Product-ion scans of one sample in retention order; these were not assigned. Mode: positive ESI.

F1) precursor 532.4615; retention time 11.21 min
105.069 70
226.952 88
243.945 61
426.412 199
427.415 80
529.316 105
529.377 83
529.814 67
530.382 71
530.468 999

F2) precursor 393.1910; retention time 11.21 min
116.049 500
158.964 618
166.082 473
186.892 578
188.976 710
226.946 999
264.922 710
312.330 578
335.182 487
391.235 500

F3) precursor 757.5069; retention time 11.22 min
142.941 419
144.934 419
675.419 521
676.438 344
693.420 403
711.389 408
712.378 999
713.384 483
755.436 591
755.606 360

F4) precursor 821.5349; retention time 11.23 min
226.953 999
375.262 659
390.255 618
447.909 844
673.394 999
749.519 628
753.339 597
755.336 844
817.620 670
819.602 628

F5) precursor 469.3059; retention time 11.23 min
116.050 279
172.117 999
182.119 245
226.948 402
297.140 274
329.191 259
341.199 245
428.294 240
466.322 255
466.536 338

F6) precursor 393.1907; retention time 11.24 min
150.135 413
158.963 404
259.131 375
260.963 490
277.146 432
349.286 404
360.106 471
362.189 519
390.256 423
391.276 999

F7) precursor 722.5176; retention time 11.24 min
158.967 605
226.950 383
447.906 999
466.446 338
566.897 361
659.432 483
685.432 894
686.433 472
718.523 366
720.649 344

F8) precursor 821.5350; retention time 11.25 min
226.953 509
376.243 450
455.280 450
495.574 430
675.424 410
677.432 463
752.569 999
753.573 741
817.625 595
818.541 490

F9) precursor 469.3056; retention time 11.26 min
116.050 390
129.987 560
172.117 574
200.107 446
226.956 397
265.968 574
428.289 482
467.104 999
467.237 482
467.554 822

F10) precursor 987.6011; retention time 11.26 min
226.952 999
232.113 581
362.928 854
591.251 572
592.270 555
749.534 555
763.425 623
764.404 623
787.872 572
875.517 905

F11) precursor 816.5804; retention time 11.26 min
227.202 999
228.200 445
495.565 411
515.894 371
677.432 599
749.507 502
752.566 434
753.620 411
814.547 542
815.036 565

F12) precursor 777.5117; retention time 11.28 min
173.183 504
226.949 674
355.067 700
368.385 487
445.119 487
494.561 905
641.377 598
773.768 504
774.869 999
775.550 495

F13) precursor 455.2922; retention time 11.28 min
185.895 456
196.209 532
352.290 739
365.682 695
371.164 467
373.010 489
414.276 630
452.292 478
452.518 771
453.258 999

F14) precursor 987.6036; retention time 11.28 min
218.923 504
226.951 850
379.918 560
383.238 523
494.553 579
495.572 570
591.254 756
875.512 784
877.532 541
923.814 999

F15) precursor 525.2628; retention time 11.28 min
108.081 167
122.097 129
254.287 94
480.512 92
488.346 82
510.484 161
522.501 366
522.595 999
523.507 278
523.601 336

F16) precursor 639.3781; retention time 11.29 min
160.969 514
255.236 533
283.264 733
311.300 523
323.253 514
556.490 514
569.316 637
598.406 590
636.429 999
637.424 580

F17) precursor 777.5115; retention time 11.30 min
226.950 424
372.097 354
494.569 999
657.413 378
773.508 389
773.573 349
774.597 413
774.889 569
775.432 378
775.600 447

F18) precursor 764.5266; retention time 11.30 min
121.088 764
346.258 779
406.255 764
465.235 779
552.725 823
686.402 779
695.430 896
761.545 999
762.413 941
762.572 793

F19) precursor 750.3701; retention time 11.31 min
142.941 106
226.952 96
673.419 151
675.421 90
679.434 82
709.377 999
710.381 465
711.381 649
712.376 327
747.858 88

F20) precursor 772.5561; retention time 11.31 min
158.964 196
226.950 715
227.197 999
242.124 193
312.267 184
362.931 400
430.913 513
498.906 261
634.861 184
691.409 279

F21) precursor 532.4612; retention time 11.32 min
226.955 242
353.805 77
426.409 209
427.418 89
428.421 228
497.328 78
529.406 100
529.458 136
530.315 113
530.472 999

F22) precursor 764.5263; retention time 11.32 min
283.878 999
299.171 947
488.873 878
494.567 982
558.486 896
582.549 861
624.839 999
633.412 878
761.570 878
762.415 844

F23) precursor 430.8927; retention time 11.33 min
197.192 122
226.952 999
227.959 88
294.933 147
295.034 106
311.294 134
362.930 124
398.245 100
429.320 156
429.373 252

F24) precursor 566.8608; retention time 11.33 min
226.951 999
265.965 276
282.314 319
287.137 647
294.940 314
362.928 780
430.915 428
564.497 361
564.524 352
565.321 314

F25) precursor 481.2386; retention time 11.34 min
140.136 134
146.965 125
168.094 177
176.116 131
179.185 151
209.110 154
226.963 171
421.342 122
441.298 999
442.302 447

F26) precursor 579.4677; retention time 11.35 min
130.159 214
142.938 999
243.950 313
282.316 282
493.549 223
539.313 686
540.309 257
576.383 322
577.395 511
577.479 387

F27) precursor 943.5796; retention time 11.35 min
158.962 161
494.564 999
495.569 452
496.568 194
522.600 157
639.406 375
701.119 129
831.500 297
832.503 213
833.491 176

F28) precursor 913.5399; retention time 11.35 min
226.954 98
390.258 80
494.565 999
495.569 463
659.353 202
774.523 82
909.555 89
909.647 125
910.558 74
910.641 78

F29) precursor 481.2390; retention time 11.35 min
168.047 221
171.011 281
254.294 242
256.254 212
382.400 221
393.228 221
439.273 199
441.298 999
442.307 562
472.832 259

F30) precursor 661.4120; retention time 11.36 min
132.981 374
142.939 999
448.750 489
578.516 408
582.453 408
623.416 448
659.347 415
659.424 720
659.526 551
659.589 510

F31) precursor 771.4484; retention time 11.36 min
226.951 999
313.274 289
430.917 253
494.563 470
497.306 684
498.894 481
689.414 271
691.421 275
768.599 286
769.702 340

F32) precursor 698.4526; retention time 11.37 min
158.966 338
226.950 999
311.293 334
430.912 768
566.890 402
635.409 334
659.424 284
661.437 299
696.519 359
696.657 320

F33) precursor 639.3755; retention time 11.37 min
278.240 799
294.935 961
557.489 974
558.484 999
559.508 874
561.523 787
636.421 999
637.350 949
637.482 961
637.516 849

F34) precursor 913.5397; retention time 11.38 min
164.923 67
401.296 68
439.504 66
494.565 999
495.567 348
631.254 61
773.502 86
910.542 70
911.642 68
911.744 65

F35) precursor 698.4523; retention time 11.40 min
226.951 999
360.280 217
362.921 189
430.917 324
610.703 196
661.452 282
695.413 338
696.007 424
696.517 196
696.640 276

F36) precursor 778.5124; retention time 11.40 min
146.119 518
241.013 581
495.561 518
645.411 509
646.296 563
689.481 726
708.490 581
773.923 509
774.527 999
775.428 581

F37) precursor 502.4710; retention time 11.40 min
265.967 210
283.104 191
381.211 206
428.414 191
430.441 276
437.234 455
438.241 183
457.277 272
458.955 194
500.517 999

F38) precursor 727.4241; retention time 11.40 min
142.941 331
657.411 452
659.433 582
660.426 412
661.441 999
664.469 512
672.484 326
687.437 532
698.481 457
725.428 361

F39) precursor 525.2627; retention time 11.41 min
228.232 164
256.261 168
452.432 154
480.513 999
481.514 246
482.528 158
522.503 326
522.601 893
523.504 360
523.598 799

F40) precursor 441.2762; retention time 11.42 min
299.161 46
371.168 81
372.165 53
438.238 54
438.503 999
439.237 57
439.507 740

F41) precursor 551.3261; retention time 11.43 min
130.161 542
226.949 627
264.264 999
267.199 563
312.208 563
481.267 659
482.271 563
482.306 617
524.969 606
549.458 829

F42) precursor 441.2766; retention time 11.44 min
226.954 63
242.287 58
299.158 42
347.170 45
438.247 74
438.504 999
439.508 623

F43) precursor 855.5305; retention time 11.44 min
226.954 379
243.937 398
313.288 335
438.501 330
439.512 359
441.299 802
442.302 679
494.561 359
631.318 802
743.450 999

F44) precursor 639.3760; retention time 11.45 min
336.927 376
510.558 345
541.492 407
557.486 964
559.502 999
569.324 541
636.441 479
637.391 319
637.505 355
637.543 386

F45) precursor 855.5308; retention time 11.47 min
226.954 629
265.969 433
438.508 780
441.297 885
551.356 461
583.881 470
631.319 948
632.331 497
743.449 999
744.449 639

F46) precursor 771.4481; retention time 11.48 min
226.950 999
241.017 284
430.913 446
438.499 289
494.572 392
498.900 690
517.279 362
566.891 357
661.435 279
768.434 269

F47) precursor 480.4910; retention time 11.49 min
226.959 303
228.230 565
243.945 333
256.266 726
284.298 464
441.298 999
442.298 438
477.283 427
477.424 389
478.163 311

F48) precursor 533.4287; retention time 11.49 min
254.294 257
352.354 604
398.357 330
426.406 999
427.410 412
428.430 253
475.409 309
530.475 639
531.372 351
531.477 450

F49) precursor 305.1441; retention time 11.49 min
132.088 938
212.238 693
259.077 856
303.103 999
303.144 734
303.179 693

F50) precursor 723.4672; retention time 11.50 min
158.970 503
430.926 651
469.274 832
470.281 503
496.300 561
653.391 464
658.358 419
659.430 999
685.433 541
721.480 458

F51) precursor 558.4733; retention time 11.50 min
105.068 606
105.083 378
106.076 457
122.099 342
142.942 335
333.121 385
357.152 435
452.433 642
515.323 414
556.497 999

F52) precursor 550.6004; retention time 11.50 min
149.108 492
254.284 406
282.313 476
481.264 781
482.268 999
532.038 453
547.368 633
547.507 749
548.462 718
548.608 453

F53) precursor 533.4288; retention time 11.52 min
150.125 199
226.951 583
326.952 196
398.363 532
426.405 628
427.416 235
430.445 288
530.472 619
531.380 405
531.475 999

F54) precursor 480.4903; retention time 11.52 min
102.090 215
149.022 230
228.230 445
229.238 200
256.264 999
257.266 279
441.296 637
442.298 290
477.423 524
478.423 373

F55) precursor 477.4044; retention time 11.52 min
158.958 232
175.071 359
182.113 223
228.237 355
256.264 999
284.294 254
433.284 333
474.113 228
475.106 359
475.528 232

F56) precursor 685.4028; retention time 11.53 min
226.948 97
359.029 103
429.094 88
430.083 86
534.725 77
557.480 93
647.429 93
681.591 80
683.433 999
683.623 86

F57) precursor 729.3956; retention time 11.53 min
659.431 369
660.423 173
661.437 347
662.437 300
663.454 211
664.457 187
685.433 243
686.440 178
698.489 200
727.457 999

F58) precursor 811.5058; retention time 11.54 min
150.129 677
232.905 249
445.290 331
507.329 324
509.337 180
587.293 564
588.298 237
675.430 413
699.420 999
749.510 283

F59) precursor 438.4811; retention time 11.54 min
147.963 799
184.993 832
185.890 632
206.800 732
242.290 999
300.961 882
393.209 632
413.192 716
423.305 649
435.274 682

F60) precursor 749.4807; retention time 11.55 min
311.257 236
495.292 999
496.293 342
673.399 141
709.384 201
710.395 202
711.387 141
746.844 183
747.519 177
747.846 141

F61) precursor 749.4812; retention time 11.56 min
185.046 73
226.952 61
311.262 191
495.293 999
496.298 205
679.462 53
711.379 81
745.549 52
746.850 76
747.844 54

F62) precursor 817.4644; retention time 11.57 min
142.940 83
259.078 82
495.292 167
749.520 999
750.520 428
751.526 86
771.493 71
813.555 116
814.553 77
815.514 130

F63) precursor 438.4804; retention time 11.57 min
175.088 434
216.932 565
232.981 475
281.110 464
302.208 525
361.282 454
371.159 999
372.159 444
376.285 494
436.493 454

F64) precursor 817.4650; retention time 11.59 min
346.191 62
495.295 198
496.293 76
674.411 60
749.514 999
750.522 551
751.526 107
752.515 69
813.551 65
815.509 400

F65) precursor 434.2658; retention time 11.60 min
177.171 704
252.871 830
264.907 676
318.881 704
321.863 999
352.286 676
374.266 915
377.277 690
391.096 676
415.255 971

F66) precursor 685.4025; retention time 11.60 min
196.098 111
550.476 224
574.409 113
614.954 113
647.422 197
681.592 130
682.608 151
683.429 999
683.512 163
683.609 126

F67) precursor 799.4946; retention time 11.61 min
226.951 258
313.272 194
497.307 999
543.291 494
544.300 200
661.449 289
662.449 271
663.454 234
729.436 166
797.413 183

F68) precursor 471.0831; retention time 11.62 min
116.053 436
172.113 999
265.966 414
286.032 331
315.161 485
468.251 414
468.787 281
469.290 370
469.329 916
469.381 502

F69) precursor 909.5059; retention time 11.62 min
226.954 318
494.562 999
495.571 221
537.224 228
555.236 152
581.217 154
587.265 174
613.241 232
631.252 365
632.259 299

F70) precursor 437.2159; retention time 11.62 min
172.114 223
218.152 223
219.082 238
376.288 262
389.190 233
395.327 233
421.293 252
434.286 999
435.205 247
435.292 475

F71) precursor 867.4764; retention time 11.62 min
226.949 145
421.248 145
497.305 295
661.440 248
663.455 164
799.536 999
800.530 524
801.540 143
821.515 134
865.596 150

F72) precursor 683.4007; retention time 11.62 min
214.980 515
264.146 445
323.196 476
343.224 492
495.265 593
558.502 492
613.340 694
680.454 952
681.451 500
681.610 999

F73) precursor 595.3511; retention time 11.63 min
192.053 294
322.359 319
354.366 313
358.774 349
375.223 337
392.881 319
525.287 999
593.348 405
593.467 484
593.515 454

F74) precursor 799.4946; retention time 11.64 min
142.938 306
226.948 327
241.014 236
497.309 999
498.313 467
543.288 319
661.441 722
663.457 319
797.471 332
797.550 283

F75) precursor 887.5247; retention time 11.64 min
531.241 279
532.242 141
549.249 194
550.250 148
559.233 197
591.260 999
592.264 358
608.269 141
609.267 467
610.275 153

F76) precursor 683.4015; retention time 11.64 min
205.089 296
224.062 357
226.949 620
382.888 269
508.809 329
546.367 280
557.307 291
559.510 439
681.455 664
681.599 999

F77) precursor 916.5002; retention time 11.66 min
226.953 215
494.565 474
495.567 587
496.575 151
559.233 163
898.533 999
899.535 563
900.535 334
901.542 221
914.628 143

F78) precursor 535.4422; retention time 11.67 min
265.960 487
361.115 212
426.409 245
428.420 245
430.439 293
492.546 450
532.356 402
532.487 999
533.386 344
533.488 297

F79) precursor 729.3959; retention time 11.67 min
142.938 207
424.392 171
659.424 290
660.428 194
661.443 792
662.445 275
663.454 385
664.463 154
685.436 149
727.456 999

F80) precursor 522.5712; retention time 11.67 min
136.123 163
268.299 195
270.320 221
324.370 169
408.315 166
480.510 999
481.521 358
485.790 166
520.475 185
520.583 351

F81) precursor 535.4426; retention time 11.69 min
320.152 363
430.441 390
431.444 417
494.529 481
500.247 331
532.351 711
532.393 460
532.482 999
533.365 652
533.491 695

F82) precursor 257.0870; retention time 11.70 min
119.075 999
189.083 848
200.129 754
213.134 679
242.068 848
255.117 942
255.146 811

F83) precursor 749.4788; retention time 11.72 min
226.955 747
447.892 438
497.310 898
498.302 596
678.460 510
745.838 467
746.431 733
746.847 999
747.445 446
747.551 755

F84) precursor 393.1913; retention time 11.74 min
95.084 731
158.969 865
171.139 850
184.215 596
249.148 686
263.161 611
373.192 716
390.264 835
391.250 641
391.315 999

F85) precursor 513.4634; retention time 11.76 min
111.117 235
121.102 222
163.150 197
427.431 973
428.435 219
445.439 206
459.458 574
477.469 999
478.471 759
495.476 358

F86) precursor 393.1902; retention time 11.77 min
107.085 773
168.045 999
211.008 810
217.102 886
279.231 980
390.183 810
390.263 716
390.312 716
391.275 773
391.408 754

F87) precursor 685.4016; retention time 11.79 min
305.191 123
339.288 123
532.351 119
535.472 147
541.504 133
618.422 203
627.340 130
682.611 200
683.434 999
683.620 196

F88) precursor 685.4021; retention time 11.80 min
226.953 147
535.467 167
536.470 94
619.425 94
621.552 114
664.451 119
681.547 99
682.589 103
683.433 999
683.605 105

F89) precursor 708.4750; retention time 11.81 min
439.206 225
495.266 894
496.268 270
497.279 111
551.328 486
552.331 134
607.389 206
663.454 999
664.460 248
665.465 110

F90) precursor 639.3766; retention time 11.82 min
125.108 249
130.157 233
259.112 439
379.193 292
395.196 284
559.503 914
560.511 412
561.525 233
636.424 513
637.411 999

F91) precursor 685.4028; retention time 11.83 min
664.452 539
665.467 203
683.432 999

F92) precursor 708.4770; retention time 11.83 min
439.202 234
440.207 77
495.265 999
496.268 296
551.327 442
552.330 166
607.390 207
608.394 90
663.453 653
664.455 302

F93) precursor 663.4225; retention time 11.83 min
142.938 675
241.014 148
383.145 93
439.201 210
440.202 87
495.261 407
496.269 138
607.385 128
608.390 90
661.443 999

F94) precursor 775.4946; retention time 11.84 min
108.082 787
441.264 462
497.303 443
519.288 405
637.427 353
639.402 495
771.485 509
772.483 999
773.403 316
773.467 433

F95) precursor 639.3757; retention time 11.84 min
265.963 260
283.261 336
303.204 201
379.185 287
380.191 224
559.503 584
561.510 244
636.418 636
637.406 999
637.521 267

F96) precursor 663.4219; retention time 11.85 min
142.938 303
241.011 132
383.139 70
439.202 180
495.267 335
496.264 116
551.329 75
607.387 142
660.427 106
661.443 999

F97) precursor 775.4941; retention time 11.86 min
108.081 854
226.949 465
442.269 422
497.304 726
519.305 646
637.414 545
642.454 406
771.486 999
772.401 406
772.493 822

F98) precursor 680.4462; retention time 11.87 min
439.204 215
440.206 116
495.265 999
496.271 292
497.273 109
551.329 442
607.389 157
663.453 943
664.456 448
665.457 145

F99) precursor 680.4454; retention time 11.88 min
439.205 191
440.207 125
495.267 973
496.268 317
551.330 474
552.333 117
607.393 175
663.453 999
664.458 546
665.455 220

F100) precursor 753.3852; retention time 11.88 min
94.066 177
142.940 185
158.961 134
685.437 999
686.439 494
687.437 205
709.373 253
749.535 138
750.557 168
751.516 326

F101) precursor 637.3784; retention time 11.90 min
158.966 870
226.955 999
303.193 454
362.929 915
363.941 422
379.189 526
410.195 396
558.511 526
559.504 396
569.315 467

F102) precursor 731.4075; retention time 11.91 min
661.444 177
662.446 199
664.464 173
685.430 164
686.436 999
687.441 622
688.439 223
727.451 173
728.008 216
729.441 166

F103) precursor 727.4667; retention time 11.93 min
661.440 62
685.434 999
686.437 517
687.438 151

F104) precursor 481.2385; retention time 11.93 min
167.042 254
181.054 254
227.200 259
289.190 296
329.176 254
441.296 999
442.302 571
446.098 254
478.520 275
479.295 397

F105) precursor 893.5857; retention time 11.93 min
226.955 645
229.141 584
231.089 722
378.147 492
537.484 999
567.366 446
661.442 568
662.453 500
676.411 446
890.642 546

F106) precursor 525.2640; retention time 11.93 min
184.890 144
186.993 132
235.157 142
254.291 162
284.287 125
522.501 149
522.595 999
523.453 144
523.505 147
523.599 316

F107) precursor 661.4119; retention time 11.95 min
142.939 999
226.957 183
241.011 161
255.031 157
281.046 393
406.199 140
439.204 204
633.443 128
644.440 149
659.426 400

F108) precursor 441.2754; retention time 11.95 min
163.072 557
215.121 534
217.078 647
371.168 818
395.367 545
437.961 716
438.248 772
438.290 534
439.242 999
439.508 977

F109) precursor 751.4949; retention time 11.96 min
257.149 458
415.111 500
580.271 500
645.461 533
646.458 508
682.442 450
683.442 774
748.635 999
749.658 683
749.882 508

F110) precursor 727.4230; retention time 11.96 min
142.939 59
644.428 45
661.446 170
662.446 59
663.462 88
685.434 999
686.437 568
687.437 117

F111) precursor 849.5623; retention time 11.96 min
150.128 711
173.113 424
391.274 461
495.603 416
603.293 424
643.443 454
645.452 999
646.457 454
783.431 431
847.647 643

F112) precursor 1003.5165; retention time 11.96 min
137.126 470
150.140 444
198.968 444
226.949 914
270.985 581
494.565 495
661.438 999
662.440 444
663.457 504
703.357 444

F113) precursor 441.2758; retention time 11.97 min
304.986 450
305.156 384
315.158 774
351.720 404
371.165 596
399.258 397
438.240 715
438.505 939
439.243 999
439.291 476

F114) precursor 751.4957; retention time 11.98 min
226.951 732
233.817 685
410.204 674
675.419 674
681.444 779
683.426 801
685.445 987
711.350 744
731.845 685
749.537 999

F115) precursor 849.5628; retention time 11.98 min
150.985 699
226.949 999
257.095 588
305.171 610
376.247 555
494.560 844
495.573 655
645.449 643
784.391 688
847.510 921

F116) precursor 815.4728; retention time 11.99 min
142.940 155
150.128 999
151.129 155
226.954 163
645.446 102
751.540 88
752.547 96
812.456 102
812.697 119
813.474 99

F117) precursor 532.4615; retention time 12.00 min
122.095 561
158.964 684
226.949 570
529.287 570
529.452 579
529.713 561
530.332 631
530.374 649
530.473 999
530.521 596

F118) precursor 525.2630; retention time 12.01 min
144.941 151
254.284 222
257.152 127
265.157 171
283.309 176
412.182 115
439.512 117
522.555 366
522.599 999
523.596 508

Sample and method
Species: Cyanobacteria
Acquired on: maXis
Preparation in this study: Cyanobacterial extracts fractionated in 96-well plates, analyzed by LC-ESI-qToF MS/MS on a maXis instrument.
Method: LC-ESI-qToF MS/MS, maXis
Title: Cyanobacteria
